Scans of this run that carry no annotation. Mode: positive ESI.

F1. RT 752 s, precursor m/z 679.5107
m/z	Int.
209.157	38
210.145	25
226.139	22
227.146	4
228.036	9
309.213	11
326.401	37
327.377	9
335.205	4
336.136	58
337.125	32
417.300	7
418.335	5
434.212	6
435.334	69
436.334	53
437.225	10
452.318	100
453.390	45
454.423	7
534.405	10
535.353	6
544.571	5
552.367	13
561.325	13
562.311	44
563.234	19
569.386	12
632.852	7
633.739	4
643.438	83
644.536	29

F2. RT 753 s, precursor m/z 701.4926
m/z	Int.
376.347	5
419.357	6
420.351	5
433.313	4
457.288	15
458.333	7
474.461	12
475.423	8
476.180	6
493.344	4
501.314	5
518.244	4
532.498	5
541.363	7
573.500	6
574.457	17
575.555	5
591.418	27
600.437	6
602.364	6
617.471	7
639.479	17
640.435	6
641.494	5
655.098	13
656.484	8
657.400	45
658.560	21
659.468	11
665.431	51
666.448	31
683.464	100
684.471	16

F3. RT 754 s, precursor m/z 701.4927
m/z	Int.
334.333	4
419.386	6
429.343	4
431.447	6
457.359	16
458.377	6
474.539	8
475.461	8
518.339	5
532.438	6
541.319	7
542.323	4
557.473	5
558.302	5
573.364	8
574.329	11
575.713	4
591.449	23
592.295	8
600.561	9
617.338	6
639.510	15
640.467	9
641.482	8
655.442	16
656.391	14
657.467	47
658.573	16
659.486	8
665.511	53
666.445	25
683.486	100
684.460	17

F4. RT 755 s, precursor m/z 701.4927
m/z	Int.
348.226	6
420.114	6
431.513	6
432.418	6
457.375	22
458.369	6
474.295	12
475.251	9
493.302	5
501.328	9
518.314	5
532.498	8
541.352	8
544.297	7
558.364	6
574.398	21
584.437	6
591.388	25
592.376	11
602.324	5
617.604	9
639.488	17
640.643	10
641.549	7
653.904	6
655.352	16
656.026	5
657.433	39
658.553	15
659.168	5
659.688	6
665.499	47
666.380	23
667.209	7
683.377	100
684.516	15

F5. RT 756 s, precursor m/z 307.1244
m/z	Int.
183.043	39
184.081	5
185.063	90
186.060	11
197.064	9
262.090	17
263.103	20
275.104	9
277.085	100
278.098	21

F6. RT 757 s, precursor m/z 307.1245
m/z	Int.
183.059	35
184.034	5
185.047	86
186.026	12
197.066	7
262.041	16
263.058	17
275.124	7
277.104	100
278.073	18

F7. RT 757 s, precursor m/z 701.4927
m/z	Int.
365.409	6
419.261	12
420.282	4
431.037	4
445.278	4
457.322	21
458.333	6
475.389	7
493.419	7
532.538	7
540.198	5
544.367	5
546.431	6
547.283	7
556.466	9
572.502	7
573.291	5
574.461	13
575.413	8
585.461	7
591.521	17
617.507	5
638.447	7
639.500	15
640.405	9
653.919	10
654.756	12
655.378	8
656.609	11
657.495	69
658.475	13
665.346	52
666.345	29
681.651	6
683.496	100
684.539	11

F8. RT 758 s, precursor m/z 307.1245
m/z	Int.
183.024	18
183.959	2
185.015	46
186.067	6
197.036	5
201.098	2
262.026	10
263.063	9
275.116	4
277.065	47
278.100	11
307.121	100

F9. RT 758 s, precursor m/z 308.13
m/z	Int.
183.020	34
184.005	5
185.029	88
186.009	11
197.035	8
262.076	18
263.049	17
275.062	7
277.116	100
278.091	20

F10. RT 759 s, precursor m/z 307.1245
m/z	Int.
183.024	37
183.961	5
185.037	85
186.029	11
197.027	8
262.051	19
263.080	17
275.073	7
277.115	100
278.084	23

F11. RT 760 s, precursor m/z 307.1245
m/z	Int.
183.032	38
183.972	4
185.044	87
186.075	12
197.067	9
262.069	21
263.063	16
275.036	8
277.083	100
278.125	21

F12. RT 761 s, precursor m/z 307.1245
m/z	Int.
183.094	37
184.016	7
185.052	93
186.139	9
197.001	9
262.140	17
263.093	18
275.174	9
277.134	100
278.095	20

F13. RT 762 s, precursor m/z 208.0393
m/z	Int.
73.006	5
89.092	21
98.108	4
109.096	5
127.144	100
131.061	9
133.048	34
145.121	18
147.122	8
151.110	51
152.026	5
159.062	6
160.945	97
162.116	16
162.926	25
164.207	10
164.931	16
165.798	39
178.141	6

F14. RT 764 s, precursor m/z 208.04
m/z	Int.
89.067	22
103.111	4
117.048	6
127.138	84
131.128	5
145.146	18
149.113	4
151.067	21
160.932	100
162.109	12
162.818	10
164.124	6
166.958	95
171.100	6
172.974	6
174.966	9

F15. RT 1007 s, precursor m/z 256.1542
m/z	Int.
107.041	9
130.053	14
130.873	10
134.082	9
144.920	12
149.173	5
153.077	11
162.179	6
164.874	7
168.100	5
168.994	12
172.018	5
175.081	14
184.889	15
192.233	15
193.134	18
193.985	76
195.106	20
198.149	16
200.208	17
202.048	13
209.010	8
210.093	6
211.008	15
212.109	19
213.061	18
214.068	33
214.997	100
219.235	18
221.227	7
223.181	11
224.122	20
224.968	7
227.207	13
227.986	7
237.959	10

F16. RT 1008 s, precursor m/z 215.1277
m/z	Int.
83.072	6
101.051	20
111.071	100
129.016	84
146.968	10
172.950	5
179.099	17

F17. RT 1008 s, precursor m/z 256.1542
m/z	Int.
101.087	7
135.045	16
139.087	6
154.910	10
163.984	4
167.008	4
169.209	6
172.009	6
175.133	44
177.020	7
180.066	7
185.026	18
185.939	21
186.937	34
192.132	20
193.203	5
193.918	100
195.096	25
196.986	15
198.209	19
199.110	26
201.156	9
208.158	9
209.262	37
211.909	20
213.011	38
214.081	27
214.941	85
215.891	14
219.186	44
220.020	6
221.275	9
221.840	4
222.979	14
227.065	20
228.989	12

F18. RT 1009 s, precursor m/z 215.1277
m/z	Int.
69.102	11
83.065	5
101.040	18
111.066	100
129.024	91
147.026	11
179.089	14

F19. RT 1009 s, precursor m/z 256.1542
m/z	Int.
111.142	5
125.147	11
135.174	6
141.053	6
144.119	5
148.978	18
157.965	9
161.108	8
165.128	6
168.052	5
177.988	19
181.176	9
182.089	11
185.100	12
186.155	14
186.874	10
190.010	5
190.944	26
193.972	47
195.024	20
197.117	13
198.120	12
199.141	20
199.917	11
200.931	10
209.139	7
211.116	17
212.029	6
213.133	12
213.904	23
214.857	100
220.072	9
223.879	15
225.012	5
227.225	10
234.751	13

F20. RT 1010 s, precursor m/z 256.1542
m/z	Int.
88.050	6
93.091	4
111.100	10
123.151	10
135.175	7
137.086	6
144.023	14
149.131	8
155.037	6
167.142	9
168.170	7
169.021	13
174.137	16
175.112	20
179.152	13
182.088	8
185.089	12
186.037	13
186.996	11
192.113	5
194.003	74
194.820	15
198.239	8
199.126	20
199.991	10
209.170	26
209.873	11
210.974	13
213.065	42
214.000	39
214.921	100
216.139	14
219.217	32
220.995	12
224.039	5
227.125	13

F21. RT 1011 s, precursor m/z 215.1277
m/z	Int.
83.061	6
101.106	17
111.067	100
129.027	85
146.967	10
179.091	15
215.126	7

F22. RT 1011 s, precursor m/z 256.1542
m/z	Int.
121.121	6
131.144	8
136.118	8
148.876	11
150.173	5
155.974	8
164.116	8
170.078	9
170.962	7
173.136	8
175.098	17
178.131	11
185.106	10
186.136	14
192.832	7
193.984	44
195.046	14
195.985	11
199.217	17
201.236	8
209.141	17
210.959	12
213.070	10
213.916	32
214.906	100
216.062	9
219.086	26
226.191	13
227.261	10

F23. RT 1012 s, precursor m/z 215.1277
m/z	Int.
83.097	6
101.052	19
111.081	100
129.014	86
147.024	10
151.100	4
172.907	6
179.038	16

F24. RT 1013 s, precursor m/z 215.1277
m/z	Int.
69.079	10
83.103	7
101.068	17
111.038	100
128.985	88
147.025	11
172.883	7
179.064	17
215.125	8

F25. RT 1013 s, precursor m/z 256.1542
m/z	Int.
123.094	9
134.852	4
167.145	7
171.195	8
173.145	6
175.090	21
178.097	4
192.994	13
194.064	55
195.224	17
197.099	10
198.132	4
205.175	4
206.263	4
209.251	8
210.036	8
211.003	11
214.049	32
214.906	100
219.258	12
220.170	9
225.107	8
227.261	10

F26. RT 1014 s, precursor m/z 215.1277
m/z	Int.
83.078	6
101.107	16
111.093	100
129.031	87
146.997	11
172.971	11
179.046	17

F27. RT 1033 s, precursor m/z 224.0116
m/z	Int.
149.080	18
182.070	13
182.935	100

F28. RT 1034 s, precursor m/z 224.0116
m/z	Int.
149.050	38
150.140	5
162.988	4
166.952	7
177.141	5
182.040	15
182.964	100

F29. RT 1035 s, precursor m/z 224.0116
m/z	Int.
149.037	65
150.073	7
163.054	9
166.953	18
177.105	5
181.914	11
182.977	100

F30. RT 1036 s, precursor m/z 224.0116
m/z	Int.
149.004	100
150.158	10
163.061	10
167.005	27
177.077	5
181.940	11
182.954	85

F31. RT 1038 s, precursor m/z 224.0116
m/z	Int.
148.998	100
150.051	7
163.098	7
166.973	19
177.023	5
182.032	9
182.973	63

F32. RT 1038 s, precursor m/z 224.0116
m/z	Int.
149.025	100
150.039	11
163.126	4
166.966	16
177.168	5
182.015	8
182.930	58

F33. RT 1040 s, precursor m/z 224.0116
m/z	Int.
149.064	100
150.002	9
166.954	14
182.024	6
182.941	48

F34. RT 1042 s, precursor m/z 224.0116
m/z	Int.
149.039	100
150.062	10
182.953	12

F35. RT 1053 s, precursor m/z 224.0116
m/z	Int.
149.025	100
150.026	10
182.956	12

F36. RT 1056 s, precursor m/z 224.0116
m/z	Int.
149.002	100
150.037	11
182.951	22

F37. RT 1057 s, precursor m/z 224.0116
m/z	Int.
148.998	100
150.039	10
182.955	21

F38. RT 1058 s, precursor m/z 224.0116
m/z	Int.
149.023	100
149.984	12
182.958	32

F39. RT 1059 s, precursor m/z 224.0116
m/z	Int.
149.014	100
149.980	10
182.897	32

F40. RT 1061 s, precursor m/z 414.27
m/z	Int.
171.015	10
189.005	16
301.096	100
302.058	18

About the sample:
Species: Thalassiosira pseudonana
Instrument: Thermo Scientific LTQ FT Ultra
Preparation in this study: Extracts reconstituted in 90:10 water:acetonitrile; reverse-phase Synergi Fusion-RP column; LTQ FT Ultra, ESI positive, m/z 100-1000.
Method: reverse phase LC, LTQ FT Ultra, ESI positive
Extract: 90:10 water:acetonitrile
Title: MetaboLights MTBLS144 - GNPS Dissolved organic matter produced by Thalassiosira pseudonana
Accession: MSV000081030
